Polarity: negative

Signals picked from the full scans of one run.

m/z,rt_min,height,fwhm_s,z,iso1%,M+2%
266.892,1.71,4.5e1,6,-,-,-
467.996,1.72,2.0e2,9,-,-,-
556.955,1.72,7.5e1,6,1,36,-
146.027,1.72,7.2e1,9,-,-,-
538.918,1.72,6.3e1,18,1,31,-
388.005,1.73,3.4e3,15,-,-,-
389.033,1.73,1.7e3,17,-,-,-
390.032,1.73,1.4e3,18,-,-,-
829.991,1.73,3.3e2,10,1,35,28
1220.044,1.73,2.4e2,6,1,59,50
391.042,1.73,2.4e2,17,-,-,-
259.012,1.73,1.6e2,15,-,-,-
1219.042,1.73,1.5e2,6,-,-,-
388.628,1.73,1.4e2,3,-,-,-
388.503,1.73,9.3e1,3,-,-,-
135.970,1.73,7.0e1,7,-,-,-
779.084,1.73,6.5e1,6,-,-,-
195.031,1.73,4.7e1,5,-,-,-
777.080,1.73,2.2e2,9,-,-,-
817.035,1.73,1.5e2,5,-,-,-
799.057,1.73,1.3e2,10,-,-,-
816.033,1.73,1.3e2,6,-,-,-
697.128,1.73,4.6e1,13,-,-,-
486.954,1.75,6.3e1,5,-,-,-
137.009,1.79,4.8e1,14,-,-,-
330.119,1.83,1.3e2,3,-,-,-
402.053,1.84,8.6e1,6,-,-,-
935.279,1.85,1.3e2,4,-,-,-
763.212,1.86,2.1e2,3,1,32,25
436.045,1.87,4.6e1,4,-,-,-
427.145,1.88,1.0e2,4,-,-,-
611.138,1.89,9.9e2,4,-,-,-
664.056,1.89,1.2e2,6,-,-,-
612.150,1.89,3.0e2,5,-,-,-
613.139,1.89,1.5e2,4,1,29,-
665.057,1.89,1.3e2,5,1,34,-
631.172,1.89,5.9e1,4,-,-,-
513.141,1.90,1.1e2,5,1,28,12
404.072,1.92,8.1e1,5,-,-,-
1241.389,1.94,1.5e2,4,-,-,-
1242.370,1.94,7.4e1,5,-,-,-
911.238,1.95,5.4e1,2,-,-,-
763.213,1.98,1.9e2,3,1,36,-
1241.377,2.00,7.2e1,3,-,-,-
1059.346,2.00,4.4e1,3,-,-,-
450.048,2.00,1.9e3,3,-,-,-
451.060,2.00,4.1e2,3,-,-,-
452.052,2.00,3.9e2,2,1,18,-
548.973,2.00,5.6e1,4,-,-,-
647.204,2.02,1.5e2,4,-,-,-
1079.334,2.02,4.6e1,4,-,-,-
685.176,2.05,1.3e2,5,-,-,-
926.270,2.05,5.0e1,4,2,82,-
685.186,2.06,1.7e2,4,-,-,-
611.150,2.07,6.2e1,6,-,-,-
161.045,2.08,7.3e1,13,-,-,-
1079.323,2.09,1.1e2,6,2,72,-
645.186,2.10,1.0e2,3,-,-,-
1232.370,2.11,7.2e1,6,2,135,-
1233.359,2.11,6.3e1,5,-,-,-
402.046,2.12,1.6e3,3,-,-,-
403.057,2.12,3.0e2,3,-,-,-
1385.428,2.12,9.9e1,5,1,63,25
1385.918,2.12,7.3e1,4,2,85,-
404.053,2.13,2.1e2,4,-,-,-
611.141,2.13,5.8e1,9,-,-,-
1538.466,2.13,4.4e1,4,1,77,-
355.106,2.16,7.5e1,2,-,-,-
340.124,2.19,8.7e1,4,-,-,-
436.037,2.19,5.2e1,4,-,-,-
303.071,2.22,1.3e2,3,-,-,-
500.140,2.24,1.9e2,2,-,-,-
785.046,2.27,1.0e2,4,-,-,-
784.051,2.27,9.6e1,4,-,-,-
373.263,2.27,2.2e2,3,-,-,-
768.075,2.27,9.2e1,5,-,-,-
794.017,2.27,6.0e1,5,-,-,-
1547.104,2.27,5.2e1,3,-,-,-
373.022,2.28,3.3e3,3,-,-,-
374.024,2.28,3.2e3,3,1,9,-
745.087,2.28,2.9e3,3,1,26,26
451.997,2.28,2.9e3,3,1,14,16
372.631,2.28,2.5e3,3,-,-,-
372.490,2.28,2.3e3,3,-,-,-
1172.060,2.28,1.1e3,4,1,61,55
372.327,2.28,1.1e3,2,-,-,-
1171.054,2.28,7.8e2,4,-,-,-
825.047,2.28,7.4e2,2,1,32,34
665.133,2.28,5.8e2,3,1,27,15
259.011,2.28,5.3e2,4,1,11,-
130.032,2.28,4.8e2,4,1,8,7
1118.142,2.28,2.6e2,3,1,44,-
374.598,2.28,2.1e2,3,-,-,-
241.001,2.28,2.0e2,4,-,-,-
290.986,2.28,2.0e2,4,-,-,-
531.955,2.28,1.9e2,2,-,-,-
1142.103,2.28,1.5e2,3,1,49,-
195.033,2.28,1.4e2,4,-,-,-
373.610,2.28,1.2e2,2,-,-,-
905.004,2.28,1.1e2,3,-,-,-
895.968,2.28,1.1e2,4,1,83,52
534.095,2.28,1.1e2,4,-,-,-
227.021,2.28,1.0e2,4,-,-,-
877.955,2.28,1.0e2,4,-,-,-
790.151,2.28,9.9e1,4,-,-,-
292.085,2.28,8.7e1,4,-,-,-
1156.102,2.28,8.2e1,3,-,-,-
194.012,2.28,7.7e1,2,-,-,-
719.044,2.28,6.3e1,5,1,73,-
1253.036,2.28,5.5e1,3,-,-,-
1515.143,2.28,5.4e1,4,-,-,-
1169.061,2.28,5.3e1,3,-,-,-
470.011,2.28,4.9e1,3,-,-,-
145.050,2.28,4.4e1,4,-,-,-
274.989,2.29,3.3e2,4,-,-,-
878.966,2.29,1.0e2,4,-,-,-
796.008,2.29,9.0e1,4,1,34,-
771.046,2.29,8.3e1,4,-,-,-
1170.067,2.29,7.9e1,5,-,-,-
1140.112,2.29,5.1e1,4,-,-,-
798.001,2.30,1.2e3,5,1,28,23
769.051,2.30,3.6e2,5,-,-,-
767.072,2.30,3.2e2,5,-,-,-
783.046,2.30,3.1e2,5,-,-,-
635.954,2.30,4.7e1,5,-,-,-
718.044,2.31,2.3e2,5,-,-,-
801.997,2.31,6.3e1,2,-,-,-
1284.213,2.31,5.2e1,2,-,-,-
909.155,2.32,1.8e2,2,1,43,-
345.915,2.32,4.4e1,3,-,-,-
470.961,2.33,1.7e2,3,-,-,-
442.971,2.33,7.9e1,2,-,-,-
536.107,2.33,9.4e1,5,-,-,-
418.082,2.38,3.6e2,3,-,-,-
464.068,2.39,9.8e2,3,1,17,-
137.008,2.39,5.0e1,36,-,-,-
142.945,2.42,5.0e1,4,-,-,-
179.036,2.43,3.5e2,4,-,-,-
411.996,2.43,1.6e2,2,-,-,-
413.001,2.43,8.4e1,2,-,-,-
208.062,2.44,1.1e2,3,-,-,-
341.090,2.44,5.3e2,4,-,-,-
343.092,2.44,4.7e1,2,-,-,-
401.992,2.46,4.4e1,3,-,-,-
303.071,2.47,1.7e2,3,-,-,-
404.071,2.47,8.7e1,3,-,-,-
388.032,2.48,5.4e1,8,-,-,-
450.057,2.52,1.3e2,3,-,-,-
374.049,2.55,7.9e1,4,-,-,-
137.006,2.55,4.6e1,2,-,-,-
338.088,2.57,2.6e2,4,-,-,-
164.071,2.57,6.4e1,3,-,-,-
479.041,2.58,4.2e2,3,-,-,-
463.044,2.58,3.3e2,3,1,22,-
477.025,2.59,3.3e2,3,1,26,-
493.028,2.59,6.6e1,4,-,-,-
461.035,2.59,4.8e1,4,-,-,-
382.099,2.66,6.0e1,3,-,-,-
316.074,2.66,3.6e2,3,1,24,-
684.057,2.66,1.8e2,3,-,-,-
414.994,2.66,1.4e2,3,-,-,-
413.988,2.66,1.3e2,4,-,-,-
152.010,2.66,5.6e1,4,-,-,-
655.107,2.66,5.4e1,3,-,-,-
459.996,2.67,5.6e1,4,-,-,-
153.018,2.67,5.1e1,3,-,-,-
322.094,2.68,7.8e1,3,-,-,-
375.061,2.68,5.2e1,3,-,-,-
450.055,2.69,3.6e2,3,-,-,-
727.186,2.73,4.8e1,2,-,-,-
138.055,2.77,5.1e1,3,-,-,-
384.045,2.78,8.5e1,3,-,-,-
404.003,2.83,8.7e1,3,-,-,-
479.087,2.87,7.8e2,3,-,-,-
480.084,2.87,7.3e2,3,1,19,-
353.098,2.88,6.1e1,3,-,-,-
315.074,2.88,5.1e1,5,-,-,-
432.103,2.94,5.4e1,3,-,-,-
484.975,2.97,2.2e2,3,-,-,-
727.187,2.97,2.2e2,3,-,-,-
826.037,2.97,1.0e2,3,-,-,-
387.057,2.98,1.1e3,3,-,-,-
388.054,2.98,8.7e2,4,-,-,-
797.094,2.98,6.9e1,3,-,-,-
438.970,2.98,4.6e1,3,-,-,-
137.008,2.99,5.1e1,26,-,-,-
422.043,3.13,5.5e2,2,-,-,-
421.050,3.13,5.3e2,3,-,-,-
306.076,3.13,1.3e2,4,-,-,-
390.134,3.13,1.2e2,3,-,-,-
518.961,3.13,1.1e2,2,-,-,-
436.038,3.14,5.8e2,4,1,17,17
508.094,3.14,1.1e2,3,-,-,-
418.084,3.15,8.8e1,3,-,-,-
323.132,3.16,2.8e2,2,-,-,-
605.162,3.20,7.5e1,3,-,-,-
161.080,3.21,8.9e1,4,-,-,-
137.011,3.28,4.9e1,5,-,-,-
496.103,3.38,1.5e2,3,-,-,-
986.225,3.38,5.8e1,2,-,-,-
493.095,3.39,2.2e3,3,-,-,-
494.099,3.39,2.0e3,3,-,-,-
428.104,3.39,2.4e2,3,-,-,-
860.202,3.39,8.1e1,3,-,-,-
964.122,3.39,7.0e1,3,-,-,-
940.165,3.40,4.3e2,2,1,39,32
450.051,3.40,3.7e2,3,-,-,-
1442.135,3.40,1.0e2,2,1,66,-
448.047,3.41,2.6e3,4,-,-,-
447.685,3.41,4.7e2,2,-,-,-
815.157,3.41,4.7e2,3,1,38,26
388.072,3.41,4.3e2,3,1,16,-
895.113,3.41,3.9e2,3,1,39,27
948.023,3.41,3.4e2,3,-,-,-
479.043,3.41,3.1e2,3,1,16,19
447.551,3.41,2.4e2,2,-,-,-
917.095,3.41,1.6e2,3,1,35,63
993.072,3.41,1.4e2,3,1,64,60
950.024,3.41,1.0e2,3,-,-,-
1024.170,3.41,7.0e1,3,-,-,-
1398.085,3.41,5.9e1,3,-,-,-
477.034,3.41,5.4e1,5,-,-,-
597.931,3.41,4.8e1,4,-,-,-
528.015,3.41,4.6e1,3,-,-,-
463.049,3.42,1.4e2,4,-,-,-
517.982,3.42,5.8e1,3,-,-,-
451.051,3.43,2.5e2,6,1,22,-
223.060,3.44,3.2e2,3,-,-,-
385.114,3.45,9.5e1,3,-,-,-
160.040,3.50,7.1e1,3,1,16,-
388.074,3.53,1.7e2,3,-,-,-
446.114,3.54,9.4e1,3,-,-,-
771.196,3.74,1.8e2,3,1,32,-
1133.298,3.74,9.6e1,4,-,-,-
223.063,3.74,8.6e1,5,-,-,-
792.123,3.74,5.3e1,3,-,-,-
739.205,3.75,1.9e3,3,1,33,10
839.123,3.75,7.6e1,4,-,-,-
385.118,3.75,7.2e1,2,-,-,-
1085.300,3.75,5.3e1,3,-,-,-
594.145,3.76,7.3e1,3,-,-,-
450.054,3.80,7.2e2,4,1,15,17
435.065,3.80,5.4e2,3,-,-,-
436.058,3.80,5.2e2,3,1,16,-
443.108,3.81,5.2e1,4,-,-,-
422.054,3.81,1.1e3,3,1,20,15
295.080,3.83,6.6e1,4,-,-,-
795.186,3.83,6.1e1,4,-,-,-
386.113,3.84,9.9e2,3,1,24,-
223.058,3.84,7.7e2,4,1,16,-
824.143,3.84,6.2e2,2,1,41,15
530.034,3.84,4.6e2,4,-,-,-
190.025,3.84,2.5e2,4,-,-,-
871.157,3.84,2.4e2,3,1,54,-
1210.271,3.84,2.1e2,3,-,-,-
501.083,3.84,9.3e1,5,-,-,-
1212.272,3.84,7.1e1,2,-,-,-
473.088,3.84,6.3e1,4,-,-,-
607.164,3.84,5.4e1,4,-,-,-
860.131,3.84,4.9e1,3,-,-,-
247.060,3.85,3.8e2,3,-,-,-
206.055,3.85,1.8e2,3,-,-,-
325.094,3.85,1.4e2,3,-,-,-
164.047,3.85,1.4e2,3,-,-,-
551.177,3.85,9.8e1,5,1,38,-
248.068,3.85,6.3e1,4,-,-,-
756.159,3.85,5.5e1,5,-,-,-
526.040,3.85,4.5e1,4,-,-,-
431.192,3.88,1.2e2,3,-,-,-
468.149,3.88,1.0e2,3,-,-,-
593.158,3.88,9.9e1,4,-,-,-
232.074,3.89,1.8e2,3,-,-,-
483.059,3.92,6.0e1,5,-,-,-
479.059,3.92,1.2e3,3,-,-,-
955.132,3.92,1.2e2,2,-,-,-
861.173,3.92,6.5e1,3,1,45,-
873.160,3.93,2.6e2,3,1,44,-
575.980,3.93,2.4e2,3,-,-,-
480.068,3.93,2.2e2,3,-,-,-
493.058,3.93,2.1e2,3,1,25,-
875.171,3.93,1.5e2,3,-,-,-
525.050,3.93,8.8e1,4,-,-,-
510.062,3.93,7.6e1,4,-,-,-
711.110,3.93,5.0e1,4,-,-,-
481.058,3.94,3.8e2,5,1,22,-
509.052,3.94,2.5e2,4,-,-,-
506.119,3.95,1.7e2,3,-,-,-
551.173,3.97,6.8e1,4,-,-,-
825.160,3.97,7.2e1,3,-,-,-
205.049,3.98,3.2e2,3,-,-,-
223.060,3.98,2.8e2,3,-,-,-
386.118,3.98,2.6e2,3,-,-,-
247.060,3.98,1.2e2,3,-,-,-
609.146,3.98,1.1e2,3,-,-,-
485.034,3.98,7.4e1,3,-,-,-
755.199,3.99,2.2e3,3,1,36,10
855.140,3.99,6.4e1,5,-,-,-
854.135,3.99,6.0e1,4,-,-,-
734.152,3.99,5.2e1,4,-,-,-
681.238,4.00,1.8e2,2,-,-,-
519.185,4.00,1.5e2,3,1,32,-
682.228,4.00,5.6e1,4,-,-,-
431.192,4.02,4.0e2,3,1,21,-
386.196,4.02,5.8e1,3,-,-,-
431.189,4.03,4.0e2,3,1,21,-
385.185,4.03,2.7e2,3,-,-,-
485.113,4.03,6.8e1,4,-,-,-
307.084,4.03,4.3e2,3,-,-,-
352.103,4.03,5.7e1,4,-,-,-
369.083,4.04,1.5e2,4,-,-,-
389.130,4.04,8.2e1,4,-,-,-
193.051,4.04,4.7e1,4,-,-,-
339.112,4.05,8.5e1,4,-,-,-
355.111,4.06,9.7e1,3,-,-,-
267.087,4.14,6.8e1,3,-,-,-
648.159,4.15,2.2e2,4,2,71,-
648.655,4.15,1.7e2,5,2,41,-
1341.337,4.16,1.9e2,4,1,73,-
825.247,4.16,1.1e2,3,1,44,-
460.135,4.17,1.1e2,4,-,-,-
369.083,4.17,9.3e1,4,-,-,-
352.104,4.18,1.3e2,4,1,17,-
402.089,4.19,5.0e1,3,-,-,-
513.211,4.20,5.3e1,3,-,-,-
137.008,4.20,4.5e1,4,-,-,-
389.120,4.25,4.4e1,4,-,-,-
593.147,4.26,9.0e2,3,1,30,-
692.087,4.26,5.0e1,5,-,-,-
402.088,4.27,6.6e2,3,1,18,12
322.093,4.27,2.0e2,4,1,19,-
235.120,4.28,7.7e1,5,-,-,-
335.043,4.28,5.1e1,2,-,-,-
696.151,4.28,4.5e1,3,-,-,-
420.038,4.30,1.2e2,4,1,28,-
753.222,4.37,1.0e2,3,1,48,-
385.185,4.40,6.3e1,3,-,-,-
402.088,4.41,3.5e2,3,1,18,14
475.173,4.41,6.4e1,3,-,-,-
521.199,4.44,4.4e1,2,-,-,-
813.320,4.47,7.8e1,4,-,-,-
477.047,4.52,3.9e3,3,-,-,-
446.041,4.52,1.2e3,4,-,-,-
479.061,4.52,8.3e2,4,1,40,13
575.980,4.52,1.8e2,4,-,-,-
509.054,4.52,1.6e2,4,1,27,24
955.141,4.52,8.9e1,3,-,-,-
448.069,4.52,1.2e3,3,1,23,-
447.050,4.52,8.7e2,4,-,-,-
543.057,4.52,7.0e1,4,-,-,-
548.000,4.52,6.1e1,4,-,-,-
478.063,4.53,1.0e3,4,-,-,-
464.071,4.53,3.5e2,4,1,18,18
451.074,4.53,5.2e1,3,-,-,-
465.082,4.54,7.5e1,3,-,-,-
431.191,4.57,3.9e2,4,1,23,7
530.108,4.57,1.6e2,3,-,-,-
577.148,4.61,2.5e3,4,-,-,-
676.074,4.61,1.6e2,4,-,-,-
578.159,4.62,8.0e2,4,1,29,7
677.077,4.62,1.1e2,3,1,33,-
611.198,4.65,5.8e1,4,-,-,-
521.204,4.69,1.2e2,3,-,-,-
329.141,4.70,7.6e1,4,-,-,-
594.095,4.79,3.8e2,4,1,26,16
137.009,4.79,4.6e1,39,-,-,-
389.125,4.80,1.3e2,5,-,-,-
193.050,4.87,4.9e1,7,-,-,-
483.995,4.88,3.0e2,6,1,21,-
456.000,4.88,1.2e2,2,-,-,-
510.193,4.89,6.2e1,4,-,-,-
1126.059,4.89,4.8e1,4,-,-,-
223.041,4.90,2.2e3,2,-,-,-
732.058,4.90,2.2e3,4,1,63,20
1073.152,4.90,1.4e2,3,1,52,-
717.089,4.90,1.2e2,4,-,-,-
1075.164,4.90,1.1e2,4,-,-,-
737.072,4.90,1.1e2,4,-,-,-
163.039,4.90,8.2e1,4,-,-,-
147.046,4.90,6.9e1,4,-,-,-
649.180,4.90,6.8e1,4,-,-,-
741.070,4.90,6.1e1,3,-,-,-
768.040,4.90,6.0e1,7,-,-,-
764.067,4.90,4.8e1,3,-,-,-
339.071,4.90,9.3e2,5,1,17,-
164.043,4.90,7.8e2,4,-,-,-
224.063,4.90,7.1e2,5,1,22,-
703.107,4.90,4.9e2,4,1,35,-
730.052,4.90,4.3e2,8,-,-,-
438.995,4.90,4.0e2,5,1,32,14
179.069,4.90,3.6e2,5,1,10,-
701.127,4.90,2.3e2,4,-,-,-
517.135,4.90,1.8e2,5,1,28,-
223.417,4.90,1.8e2,3,-,-,-
222.054,4.90,1.8e2,4,-,-,-
165.052,4.90,1.2e2,4,-,-,-
728.067,4.90,1.0e2,5,1,71,-
445.117,4.90,9.3e1,6,1,32,-
1070.129,4.90,8.5e1,4,1,101,-
239.058,4.90,7.8e1,4,-,-,-
309.102,4.90,6.8e1,2,-,-,-
